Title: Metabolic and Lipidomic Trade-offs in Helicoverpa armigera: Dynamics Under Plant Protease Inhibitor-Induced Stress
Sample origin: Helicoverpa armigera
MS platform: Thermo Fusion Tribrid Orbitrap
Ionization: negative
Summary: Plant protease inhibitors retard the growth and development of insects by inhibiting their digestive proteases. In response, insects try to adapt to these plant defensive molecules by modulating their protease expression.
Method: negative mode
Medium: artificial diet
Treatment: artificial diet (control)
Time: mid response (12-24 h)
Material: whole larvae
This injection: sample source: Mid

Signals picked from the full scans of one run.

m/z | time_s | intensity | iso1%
878.6249 | 187 | 4.2e4 | 47
419.2685 | 187 | 2.2e4 | -
946.6122 | 187 | 2.1e4 | -
860.5781 | 187 | 1.9e4 | 50
360.7148 | 187 | 1.9e4 | -
1014.5996 | 187 | 1.4e4 | -
425.2583 | 187 | 1.3e4 | -
409.2271 | 187 | 1.3e4 | -
268.7792 | 187 | 1.3e4 | -
884.2047 | 187 | 9.9e3 | -
587.2543 | 189 | 6.7e4 | 32
316.9480 | 189 | 5.6e4 | -
545.2759 | 189 | 5.0e4 | -
378.9187 | 189 | 4.9e4 | -
384.9351 | 189 | 4.1e4 | -
452.9231 | 189 | 3.6e4 | -
655.2418 | 189 | 3.5e4 | 42
248.9606 | 189 | 3.4e4 | -
446.9061 | 189 | 3.2e4 | -
310.9311 | 189 | 2.6e4 | -
581.2372 | 189 | 2.5e4 | 27
767.5911 | 189 | 2.2e4 | 58
514.8932 | 189 | 2.2e4 | -
441.2502 | 189 | 2.2e4 | 34
649.2250 | 189 | 2.1e4 | -
394.8912 | 189 | 2.1e4 | -
520.9102 | 189 | 1.9e4 | -
242.9436 | 189 | 1.9e4 | -
723.2294 | 189 | 1.9e4 | 48
513.2499 | 189 | 1.8e4 | -
328.0985 | 189 | 1.8e4 | -
509.2377 | 189 | 1.5e4 | -
577.2255 | 189 | 1.5e4 | -
467.2532 | 189 | 1.4e4 | -
789.5730 | 189 | 1.4e4 | -
582.8813 | 189 | 1.4e4 | -
717.2126 | 189 | 1.4e4 | -
535.2400 | 189 | 1.3e4 | -
299.0955 | 189 | 1.3e4 | -
603.2285 | 189 | 1.3e4 | -
468.8967 | 189 | 1.3e4 | -
791.2167 | 189 | 1.2e4 | -
362.9410 | 189 | 1.2e4 | -
528.2148 | 189 | 1.2e4 | -
503.2402 | 189 | 1.2e4 | -
512.3210 | 189 | 1.1e4 | -
323.2593 | 189 | 1.1e4 | -
669.4018 | 189 | 1.1e4 | -
306.9192 | 189 | 1.0e4 | -
260.8738 | 189 | 1.0e4 | -
785.1998 | 189 | 1.0e4 | -
400.9093 | 189 | 9.1e3 | -
444.3333 | 191 | 5.5e4 | 26
387.2305 | 191 | 3.2e4 | -
383.3064 | 191 | 3.0e4 | -
255.2330 | 191 | 2.5e4 | -
383.3036 | 191 | 1.8e4 | -
588.8978 | 191 | 1.6e4 | -
468.2691 | 191 | 1.2e4 | -
874.5463 | 191 | 1.1e4 | 58
421.2809 | 191 | 1.1e4 | -
446.0891 | 191 | 9.2e3 | -
838.2971 | 193 | 6.0e4 | -
397.2597 | 193 | 3.1e4 | 26
445.2596 | 193 | 2.8e4 | 25
449.2681 | 193 | 2.4e4 | -
301.1661 | 193 | 1.5e4 | -
625.4704 | 193 | 1.3e4 | 51
339.2543 | 193 | 1.3e4 | -
495.3190 | 193 | 1.1e4 | -
718.2960 | 194 | 2.7e4 | -
904.6409 | 196 | 7.8e4 | 55
624.3056 | 196 | 5.0e4 | -
1129.6675 | 196 | 3.5e4 | 47
618.3202 | 196 | 2.3e4 | -
680.3262 | 196 | 2.0e4 | -
626.3028 | 196 | 1.7e4 | -
765.2958 | 196 | 1.5e4 | -
748.3144 | 196 | 1.2e4 | -
1065.6166 | 196 | 1.1e4 | -
928.6421 | 196 | 1.1e4 | -
584.3406 | 196 | 1.0e4 | -
760.2406 | 196 | 9.4e3 | -
696.3053 | 198 | 7.2e4 | 52
478.2721 | 198 | 6.7e4 | -
567.3212 | 198 | 5.4e4 | -
619.3201 | 198 | 4.7e4 | 29
650.3085 | 198 | 4.6e4 | 30
380.2812 | 198 | 3.5e4 | 26
997.6284 | 198 | 2.9e4 | 50
562.3649 | 198 | 2.3e4 | -
570.3741 | 198 | 2.2e4 | -
610.3745 | 198 | 1.5e4 | -
596.3587 | 198 | 1.3e4 | -
711.2697 | 198 | 1.3e4 | -
1197.6548 | 198 | 1.1e4 | -
1078.6707 | 198 | 9.8e3 | -
622.4415 | 198 | 9.6e3 | -
590.3221 | 200 | 4.4e4 | 42
862.5941 | 200 | 3.5e4 | 55
1041.6158 | 200 | 1.8e4 | 53
717.4226 | 200 | 1.8e4 | -
712.2781 | 200 | 1.6e4 | -
566.4207 | 200 | 1.0e4 | -
618.3077 | 200 | 9.5e3 | -
478.3146 | 201 | 8.7e4 | 30
1135.6180 | 201 | 6.0e4 | 77
442.2967 | 201 | 3.1e4 | -
506.3151 | 201 | 2.4e4 | -
681.3289 | 201 | 1.8e4 | -
931.5816 | 201 | 1.7e4 | 69
1006.6304 | 201 | 1.6e4 | -
1058.6037 | 201 | 1.4e4 | -
566.3824 | 203 | 4.5e4 | -
478.3214 | 203 | 4.2e4 | -
566.3894 | 203 | 3.8e4 | -
479.2752 | 203 | 2.7e4 | -
478.3270 | 203 | 2.6e4 | -
583.3369 | 203 | 2.5e4 | -
479.2793 | 203 | 2.3e4 | -
1129.6023 | 203 | 1.1e4 | 60
321.2108 | 203 | 1.1e4 | -
979.5784 | 205 | 4.8e4 | 58
623.4538 | 205 | 2.4e4 | 51
1109.6027 | 205 | 2.2e4 | -
1077.6674 | 205 | 1.3e4 | -
336.2547 | 206 | 8.0e4 | 25
1048.5698 | 206 | 1.1e4 | -
482.3047 | 206 | 1.1e4 | -
479.2688 | 206 | 1.0e4 | -
443.3011 | 206 | 9.3e3 | -
600.3261 | 206 | 9.2e3 | -
281.2485 | 208 | 7.0e4 | 21
625.3095 | 208 | 1.8e4 | -
576.2718 | 208 | 1.3e4 | -
333.2204 | 208 | 1.1e4 | -
488.3594 | 210 | 1.8e4 | -
327.2543 | 210 | 1.2e4 | -
660.2620 | 210 | 1.0e4 | -
480.3084 | 212 | 7.8e4 | 30
704.3280 | 212 | 2.1e4 | -
467.2656 | 212 | 1.9e4 | 39
930.6563 | 213 | 8.7e4 | 54
613.2697 | 213 | 4.3e4 | -
819.6223 | 213 | 3.5e4 | 37
445.2838 | 213 | 3.3e4 | 32
521.3346 | 213 | 2.5e4 | -
681.2578 | 213 | 2.1e4 | -
1066.6309 | 213 | 2.0e4 | -
478.2615 | 213 | 1.5e4 | -
554.2310 | 213 | 1.5e4 | -
472.3035 | 213 | 1.1e4 | -
538.3344 | 213 | 1.1e4 | -
749.2447 | 213 | 1.1e4 | -
494.2848 | 213 | 1.1e4 | -
535.2539 | 213 | 1.0e4 | -
675.2404 | 213 | 1.0e4 | -
888.6093 | 215 | 8.0e4 | 64
478.3147 | 215 | 4.8e4 | -
566.3732 | 215 | 4.7e4 | -
764.2927 | 215 | 4.1e4 | -
998.6438 | 215 | 2.7e4 | -
473.2832 | 215 | 2.6e4 | -
409.3201 | 215 | 2.5e4 | -
978.5782 | 215 | 2.3e4 | -
409.2916 | 215 | 2.2e4 | -
563.2730 | 215 | 1.7e4 | -
607.2537 | 215 | 1.4e4 | -
399.3117 | 215 | 1.1e4 | -
910.5915 | 217 | 3.2e4 | 47
539.2655 | 217 | 1.6e4 | -
1134.6182 | 217 | 1.6e4 | -
1115.5532 | 217 | 1.4e4 | -
409.3287 | 217 | 1.3e4 | -
1057.6021 | 217 | 1.2e4 | -
1137.6251 | 217 | 1.2e4 | -
637.3436 | 217 | 1.1e4 | -
693.2972 | 217 | 1.0e4 | -
592.2754 | 217 | 9.1e3 | -
962.5769 | 219 | 3.2e4 | 57
562.2573 | 219 | 2.3e4 | -
631.2598 | 219 | 9.5e3 | -
1047.5660 | 220 | 2.4e4 | -
412.3156 | 220 | 1.6e4 | -
686.3076 | 220 | 1.3e4 | -
651.3256 | 220 | 1.2e4 | -
609.2558 | 220 | 1.0e4 | -
475.2032 | 220 | 9.8e3 | -
782.2228 | 220 | 9.7e3 | -
481.4163 | 220 | 9.6e3 | -
537.3285 | 222 | 3.4e4 | -
342.2651 | 222 | 3.4e4 | -
660.3505 | 222 | 1.4e4 | -
1193.5755 | 222 | 9.4e3 | -
625.3365 | 222 | 9.3e3 | -
459.2965 | 224 | 2.2e4 | 33
374.2912 | 224 | 2.1e4 | -
669.4011 | 224 | 1.6e4 | -
854.2712 | 224 | 1.4e4 | -
968.2546 | 224 | 1.2e4 | 39
